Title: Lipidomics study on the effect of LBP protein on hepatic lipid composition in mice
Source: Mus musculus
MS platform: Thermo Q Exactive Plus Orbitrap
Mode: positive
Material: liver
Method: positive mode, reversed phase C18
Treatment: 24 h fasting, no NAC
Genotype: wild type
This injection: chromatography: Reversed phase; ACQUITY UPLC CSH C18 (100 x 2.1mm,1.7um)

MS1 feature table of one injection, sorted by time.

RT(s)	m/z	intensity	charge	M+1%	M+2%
1014	575.5021	1.1e7	-	-	-
1014	804.7796	6.8e6	1	52	-
1014	1787.5948	2.9e6	1	163	89
1016	907.7714	9.3e6	1	61	-
1016	966.8457	3.1e6	1	90	-
1017	882.7578	8.6e6	-	-	-
1017	858.7901	8.0e6	-	-	-
1017	1012.9271	6.2e6	1	72	-
1017	999.9131	3.8e6	-	-	-
1017	950.8148	3.0e6	-	-	-
1018	940.8303	1.1e7	-	-	-
1018	933.7838	4.8e6	-	-	-
1018	1098.9609	3.3e6	-	-	-
1018	1005.8656	2.7e6	-	-	-
1018	856.7434	1.5e6	-	-	-
1018	862.8575	1.4e6	-	-	-
1018	898.7357	1.2e6	-	-	-
1019	1201.0079	1.7e6	1	69	-
1019	523.4499	1.1e6	-	-	-
1019	992.8609	1.0e6	-	-	-
1019	218.6934	8.7e5	-	-	-
1020	870.7542	4.8e6	-	-	-
1020	1174.9929	1.9e6	-	-	-
1020	1024.9243	1.6e6	-	-	-
1021	974.9068	9.8e6	-	-	-
1021	1006.8760	4.8e6	1	71	-
1021	591.5335	4.6e6	-	-	-
1021	222.7007	3.4e6	-	-	-
1021	274.2733	2.7e6	-	-	-
1021	1750.5838	2.3e6	-	-	-
1021	599.5028	2.3e6	-	-	-
1021	1038.9381	2.2e6	1	90	-
1021	222.9515	2.1e6	-	-	-
1021	869.7538	2.0e6	-	-	-
1021	960.8056	1.4e6	-	-	-
1021	358.3672	1.2e6	-	-	-
1021	768.5527	1.1e6	-	-	-
1021	945.7743	9.6e5	-	-	-
1021	238.9597	8.9e5	-	-	-
1021	807.5695	8.5e5	-	-	-
1022	792.7782	4.1e6	1	56	-
1022	895.7697	3.9e6	-	-	-
1022	970.8711	3.8e6	-	-	-
1022	563.5384	2.5e6	-	-	-
1022	561.5233	1.9e6	-	-	-
1022	229.2045	1.8e6	-	-	-
1022	587.5395	1.7e6	-	-	-
1022	565.5179	1.5e6	-	-	-
1022	588.5429	1.4e6	-	-	-
1022	537.5236	1.3e6	-	-	-
1022	229.4555	1.2e6	-	-	-
1022	944.7695	9.7e5	-	-	-
1023	910.8201	9.3e6	1	59	-
1023	1150.9917	5.2e6	1	93	-
1023	968.8597	5.2e6	1	71	-
1023	921.7757	4.0e6	-	-	-
1023	1177.0061	3.9e6	1	90	-
1023	749.7365	2.6e6	-	-	-
1023	627.5336	1.0e6	-	-	-
1024	1124.9784	4.4e6	1	80	-
1024	766.7622	3.6e6	-	-	-
1024	988.8670	1.0e6	-	-	-
1024	635.5452	8.0e5	-	-	-
1025	936.8367	6.5e6	1	71	-
1025	663.4533	3.0e6	-	-	-
1025	914.8900	2.7e6	1	81	-
1025	959.7994	2.0e6	-	-	-
1026	935.8021	8.7e6	-	-	-
1026	269.2255	2.8e6	-	-	-
1026	962.8518	2.5e6	-	-	-
1026	391.2833	1.5e6	-	-	-
1026	610.5392	1.4e6	-	-	-
1026	383.3298	1.2e6	-	-	-
1026	680.4791	1.1e6	-	-	-
1027	1014.9418	8.2e6	1	75	-
1027	631.5652	6.3e6	1	44	15
1027	1001.9271	4.1e6	-	-	-
1027	232.7078	4.0e6	2	27	-
1027	232.9587	2.7e6	-	-	-
1027	232.7151	2.1e6	-	-	-
1027	210.1332	1.8e6	-	-	-
1027	925.7569	1.3e6	1	83	-
1029	226.2040	1.0e7	2	21	-
1029	219.7073	1.0e7	2	17	-
1029	219.9511	9.2e6	-	-	-
1029	226.2112	6.5e6	2	20	-
1029	226.4548	6.0e6	-	-	-
1029	219.9579	5.8e6	-	-	-
1029	226.4620	4.4e6	-	-	-
1029	905.7277	2.9e6	-	-	-
1029	1791.6268	2.1e6	1	123	-
1029	232.9658	1.5e6	-	-	-
1029	961.8139	7.9e5	-	-	-
1030	1713.5817	5.2e6	1	110	-
1030	301.2300	4.3e6	-	-	-
1030	937.8957	4.0e6	-	-	-
1030	922.8753	3.9e6	1	60	-
1030	1744.5507	2.1e6	1	59	-
1030	862.7859	2.0e6	-	-	-
1030	899.7427	1.8e6	1	87	-
1030	213.1970	1.7e6	-	-	-
1030	1738.5837	1.6e6	-	-	-
1030	822.7513	1.6e6	-	-	-
1030	857.7527	1.5e6	-	-	-
1030	1770.5628	1.5e6	-	-	-
1030	1040.9548	1.4e6	-	-	-
1030	848.8094	1.2e6	-	-	-
1030	1026.9405	1.1e6	-	-	-
1030	210.0788	1.1e6	-	-	-
1030	302.3043	7.7e5	-	-	-
1031	789.7658	7.7e6	1	53	-
1031	1126.9920	5.5e6	-	-	-
1031	1000.9257	5.3e6	-	-	-
1031	1100.9765	3.6e6	1	75	-
1031	879.7372	3.2e6	-	-	-
1031	1016.9477	2.4e6	-	-	-
1031	1203.0236	1.4e6	-	-	-
1031	868.7381	1.1e6	-	-	-
1031	662.5706	9.5e5	-	-	-
1031	938.8521	7.6e6	1	63	-
1031	864.8717	4.5e6	-	-	-
1031	850.8553	3.2e6	-	-	-
1031	890.8858	1.4e6	-	-	-
1033	1032.8938	1.4e6	-	-	-
1033	785.7347	1.2e6	-	-	-
1033	1027.9470	1.1e6	-	-	-
1034	1153.0080	8.6e6	1	83	-
1034	1179.0239	6.4e6	1	75	-
1034	1007.8803	2.2e6	-	-	-
1034	313.2727	1.2e6	-	-	-
1034	830.7940	1.1e6	-	-	-
1034	1041.9597	7.6e5	-	-	-
1034	858.7532	6.9e5	-	-	-
1035	1280.1805	1.0e6	-	-	-
1035	857.8134	8.4e5	-	-	-
1035	1157.9658	8.1e5	-	-	-
1036	970.8761	8.3e6	1	71	-
1036	589.5543	5.1e6	1	40	-
1036	1127.9959	4.7e6	-	-	-
1036	819.7762	3.1e6	-	-	-
1036	841.7602	2.4e6	-	-	-
1036	977.9264	2.0e6	-	-	-
1036	867.7745	1.6e6	1	50	-
1036	846.7978	1.4e6	-	-	-
1036	1033.8955	1.1e6	-	-	-
1036	1131.9479	8.3e5	-	-	-
1036	1472.0355	7.6e5	-	-	-
1036	229.7083	5.9e5	-	-	-
1036	290.2682	5.7e5	-	-	-
1036	898.7295	5.4e5	-	-	-
1036	246.2422	5.2e5	-	-	-
1037	810.7879	9.8e6	1	67	-
1037	537.5227	4.9e6	-	-	-
1037	1034.9092	1.3e6	1	87	-
1037	871.8072	1.0e6	-	-	-
1037	1141.0047	6.8e5	-	-	-
1037	978.8438	5.7e5	-	-	-
1038	1008.8929	4.4e6	1	78	-
1038	565.5523	2.4e6	-	-	-
1038	591.5694	1.5e6	-	-	-
1038	1205.0381	1.3e6	1	81	-
1038	996.8932	1.0e6	1	79	90
1038	945.7739	1.0e6	-	-	-
1038	523.4498	7.8e5	-	-	-
1039	990.8821	1.9e6	1	58	-
1039	951.8179	1.7e6	-	-	-
1039	856.7433	8.1e5	-	-	-
1039	1082.9475	8.1e5	-	-	-
1039	1016.8978	7.1e5	-	-	-
1039	975.8224	6.8e5	-	-	-
1041	964.8656	4.8e6	1	86	-
1041	634.5400	2.2e6	-	-	-
1041	600.5066	8.6e5	-	-	-
1041	869.7418	6.5e5	-	-	-
1042	1129.0091	1.1e7	1	69	37
1042	940.8665	9.7e6	1	61	-
1042	1102.9938	6.2e6	1	72	34
1042	1002.9429	3.9e6	1	78	37
1042	937.8188	2.9e6	-	-	-
1042	1028.9540	2.8e6	1	77	42
1042	864.7959	1.8e6	-	-	-
1042	1468.0059	1.5e6	-	-	-
1042	1013.9269	1.2e6	-	-	-
1042	1213.1004	1.2e6	1	62	-
1042	1133.9632	1.2e6	1	66	-
1042	1076.9757	1.1e6	-	-	-
1042	761.5864	5.8e5	-	-	-
1042	660.5546	5.7e5	-	-	-
1042	659.5961	5.5e5	-	-	-
1043	990.9405	1.1e7	1	72	24
1043	1155.0243	1.1e7	1	78	41
1043	976.9251	8.3e6	1	63	24
1043	1181.0391	6.5e6	1	65	-
1043	1016.9566	5.8e6	1	69	21
1043	607.5657	4.6e6	1	40	-
1043	911.7999	4.3e6	1	53	-
1043	226.7080	3.0e6	-	-	-
1043	1042.9725	2.3e6	1	62	30
1043	633.5812	2.2e6	-	-	-
1043	226.9589	1.9e6	-	-	-
